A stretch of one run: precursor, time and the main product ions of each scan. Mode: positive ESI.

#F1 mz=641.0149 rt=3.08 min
213.1231|70
268.1465|34
602.0226|100

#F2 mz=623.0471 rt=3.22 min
289.9432|7
331.9544|9
351.9607|7
393.9716|17
395.9680|4
413.9785|12
415.9765|8
455.9889|18
457.9858|7
475.9941|19
477.9901|40
540.0067|100
541.0106|11
558.0171|33

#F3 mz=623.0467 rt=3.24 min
289.9424|7
331.9543|8
351.9609|5
353.9551|5
393.9699|19
395.9637|5
413.9782|13
415.9708|14
455.9866|18
457.9843|8
475.9949|23
477.9886|44
540.0063|100
541.0107|11
558.0184|35
559.0200|5

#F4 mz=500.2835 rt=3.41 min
69.0715|4
70.0669|5
72.0817|4
86.0968|100
87.1006|9
116.0709|35
127.0528|4
173.0558|15
197.1268|4
215.1405|27
216.1401|5
227.0998|4
240.1355|3
258.1456|42
259.1462|14
272.1252|4
286.1389|54
287.1398|6
340.2021|4
357.2086|10
385.2050|5

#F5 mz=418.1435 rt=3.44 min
159.0928|5
261.1176|100
262.1266|16
293.1178|10
319.7498|5

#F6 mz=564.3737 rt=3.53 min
89.0643|78
133.0879|100
177.1118|39

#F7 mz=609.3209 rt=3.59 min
89.0603|51
133.0863|100
135.0947|22
177.1111|71

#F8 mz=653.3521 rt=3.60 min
199.0690|100
518.7446|86

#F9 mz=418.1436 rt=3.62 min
147.0419|2
260.1163|6
261.1269|100
262.1282|23
263.1248|4
293.1165|15
294.1176|6

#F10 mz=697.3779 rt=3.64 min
692.5447|100

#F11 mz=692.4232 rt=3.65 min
89.0606|43
111.0427|31
133.0862|100
155.0724|59
177.1105|65
243.1234|31
280.1275|33
622.0319|44
676.3919|34

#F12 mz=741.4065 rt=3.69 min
177.1127|100
442.9174|99

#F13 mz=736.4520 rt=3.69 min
87.0445|24
89.0609|37
99.0435|18
133.0851|100
155.0702|28
177.1126|41
720.4221|26

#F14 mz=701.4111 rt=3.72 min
294.8961|25
644.0033|100
698.3598|23
699.3734|46

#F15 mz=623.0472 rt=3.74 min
269.9359|5
289.9414|6
290.9300|5
291.9387|5
331.9544|11
333.9474|4
351.9618|9
353.9539|4
393.9694|20
413.9783|14
415.9726|13
416.9621|4
455.9881|15
457.9826|9
475.9923|18
477.9886|39
478.9894|4
540.0065|100
541.0104|13
558.0165|32
559.0209|4

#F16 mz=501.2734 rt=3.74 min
111.0438|30
133.0876|34
201.1128|23
287.1432|20
498.2498|100
498.7529|95

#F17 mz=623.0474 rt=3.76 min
289.9439|5
331.9543|7
351.9612|6
353.9601|5
373.9636|4
393.9710|16
413.9772|13
415.9725|12
455.9881|17
475.9945|20
477.9895|35
540.0067|100
541.0092|13
558.0154|29

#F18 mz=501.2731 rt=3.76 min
89.0560|23
120.0823|21
173.0777|28
404.2087|22
409.0048|21
437.2427|27
498.2533|100
498.7550|69
499.2447|48

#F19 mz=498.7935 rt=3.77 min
133.0871|100
177.1140|51
253.1031|59
331.1640|56
349.1826|100
393.2073|57
433.2115|55

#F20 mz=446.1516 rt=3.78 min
95.0591|4
120.0807|4
123.0455|10
129.1022|3
157.0754|4
158.0826|7
169.0768|5
170.0842|99
171.0854|16
184.0873|5
185.0949|100
186.0967|21
202.0729|15
260.1175|6
261.1258|28
290.1125|4
344.1847|5

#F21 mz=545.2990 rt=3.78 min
103.0326|42
133.0853|55
234.1634|52
318.1011|41
361.0081|47
420.2096|49
459.2115|44
542.2781|70
542.7799|100
543.7844|57

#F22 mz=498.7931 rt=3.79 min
89.0606|100
133.0891|46
144.0766|35
177.1139|34
195.1230|62
287.1470|34
299.1093|42
393.0644|38
393.2101|35
437.2400|57

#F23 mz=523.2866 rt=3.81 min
89.0584|33
133.0852|53
139.0740|21
177.1132|13
261.1334|21
349.1881|27
393.2092|16
433.2063|15
459.7017|13
520.2621|100
520.6032|14
520.7666|48
521.2426|14
521.2763|15

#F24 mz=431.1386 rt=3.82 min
169.0760|4
170.0852|36
171.0873|5
202.0731|3
274.1221|100
275.1247|19
276.1255|2
277.1479|2
306.1127|14
307.1254|3
367.1640|11
368.1747|6

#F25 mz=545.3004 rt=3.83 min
79.0548|9
87.0421|10
89.0606|44
129.0504|9
133.0862|45
134.0890|10
153.0532|9
155.0691|8
177.1132|17
193.0618|10
195.1224|9
201.1282|12
219.1241|12
239.1539|8
261.1377|11
283.1747|9
287.1507|12
305.1579|10
349.1833|9
393.2116|9
411.0233|8
478.0098|8
481.2605|15
534.2866|8
542.2776|100
542.7823|47
543.2812|25

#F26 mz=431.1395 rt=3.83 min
169.0813|5
170.0840|44
171.0864|8
202.0758|4
233.1712|3
246.1182|4
274.1216|100
275.1259|10
306.1148|12
307.1120|3
367.1637|17

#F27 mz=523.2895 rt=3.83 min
89.0618|63
133.0868|100
155.0707|33
163.0943|12
177.1125|53
188.1132|14
195.1207|16
217.1017|13
239.1467|13
327.2019|15
331.1718|14
393.2047|16
425.7811|14
479.2380|14
520.2716|41
520.7651|41
521.2631|39

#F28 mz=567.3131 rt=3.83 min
87.0427|45
89.0586|40
133.0840|59
196.9786|42
217.1014|45
283.1803|43
477.2314|36
520.1226|40
564.2944|100
564.7924|62
565.7939|42

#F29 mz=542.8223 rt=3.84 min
89.0595|79
131.0716|28
133.0856|100
157.0855|26
173.0784|32
177.1115|52
201.1262|24
217.1073|53
239.1490|36
261.1290|67
262.1346|34
287.1463|34
305.1576|28
337.1756|24
349.1832|60
393.2099|38
446.8893|26
541.1361|26

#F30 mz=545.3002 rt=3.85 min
87.0426|12
89.0608|35
95.0498|13
133.0858|76
177.1135|11
199.0982|23
217.1076|12
261.1302|17
283.1740|17
305.1544|22
349.1809|17
393.2133|16
437.2380|13
522.4686|12
523.2563|12
542.2816|100
542.7785|72
543.2789|45
543.7929|20

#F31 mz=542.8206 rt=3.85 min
89.0600|86
129.0543|18
133.0853|100
177.1141|42
188.1088|16
192.1452|16
239.1527|30
261.1313|57
349.1864|30
371.2260|23
481.2617|22
541.2565|17

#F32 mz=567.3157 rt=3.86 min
89.0601|36
111.0474|17
133.0854|100
177.1104|16
195.1268|15
199.0971|15
210.1263|11
243.1235|21
349.1808|11
393.2152|11
482.2624|11
564.2916|71
564.7898|32
565.2935|16

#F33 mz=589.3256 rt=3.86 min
89.0596|29
133.0866|70
173.0775|28
177.1092|30
217.1035|40
235.1760|30
349.1835|26
393.2098|38
437.2300|46
586.0376|27
586.3028|93
586.8004|100

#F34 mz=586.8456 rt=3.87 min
89.0607|22
133.0850|100
177.1129|24
204.0673|21
233.1504|22
239.1521|30
263.1456|31
328.2105|21
371.2259|21
481.2654|23
482.2664|21
565.2740|34

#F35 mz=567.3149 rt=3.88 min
87.0452|17
87.0776|7
89.0593|50
131.0747|13
133.0855|70
137.0592|14
144.0756|17
155.0690|12
177.1098|22
217.1048|9
221.1164|10
221.1382|18
261.1336|22
287.1497|10
305.1485|12
309.1298|8
349.1820|19
437.2360|26
452.1455|7
452.2563|10
477.2291|7
503.2416|15
525.2844|10
556.3073|8
556.8163|8
564.2885|100
564.7916|53
565.3036|27
565.8008|11

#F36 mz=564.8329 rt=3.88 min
89.0600|60
133.0861|100
155.0701|11
173.0775|17
175.0952|23
177.1122|44
195.1225|14
199.0930|17
207.1157|14
217.1033|33
221.1366|12
261.1306|30
269.1367|14
287.1485|12
288.1559|19
305.1594|12
349.1851|16
350.1866|25
375.1945|31
437.2317|30
481.2568|16
556.3116|20
556.8040|15

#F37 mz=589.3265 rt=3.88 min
89.0594|58
133.0871|100
177.1093|35
207.0304|17
287.1448|17
306.1671|21
393.2105|35
567.3042|22
567.8016|21
578.3206|19
586.0414|23
586.2982|85
586.7953|52
587.3050|29

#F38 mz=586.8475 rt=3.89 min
89.0587|98
131.0711|19
133.0853|100
155.1009|19
177.1122|53
243.1274|31
305.1614|25
358.1607|26
375.1967|28
558.0127|23
578.8211|21

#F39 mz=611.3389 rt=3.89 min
89.0602|30
133.0826|17
175.0915|14
217.1017|17
219.1248|13
229.1539|15
230.1595|14
243.1258|13
261.1371|27
357.2177|12
385.2082|20
409.0901|12
437.2322|13
438.2370|14
481.2682|30
600.8330|15
608.3171|100
608.8173|50
609.3228|33
609.8138|21

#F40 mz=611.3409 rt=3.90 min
89.0596|42
133.0872|20
155.0703|28
177.1130|40
217.1043|47
229.1540|23
288.9243|19
305.1638|18
349.1838|17
438.2446|22
481.2590|28
535.2781|22
552.3090|19
608.3138|100
608.8187|67
609.3190|56

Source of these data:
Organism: Homo sapiens
MS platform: maXis
Study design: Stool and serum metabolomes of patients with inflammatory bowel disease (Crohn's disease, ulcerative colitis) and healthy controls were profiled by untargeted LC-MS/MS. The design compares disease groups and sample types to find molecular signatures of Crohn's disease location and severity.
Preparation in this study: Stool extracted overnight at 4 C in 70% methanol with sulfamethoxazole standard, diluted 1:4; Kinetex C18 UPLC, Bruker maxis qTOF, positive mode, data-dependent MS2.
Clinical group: ulcerative colitis
Material: feces
Title: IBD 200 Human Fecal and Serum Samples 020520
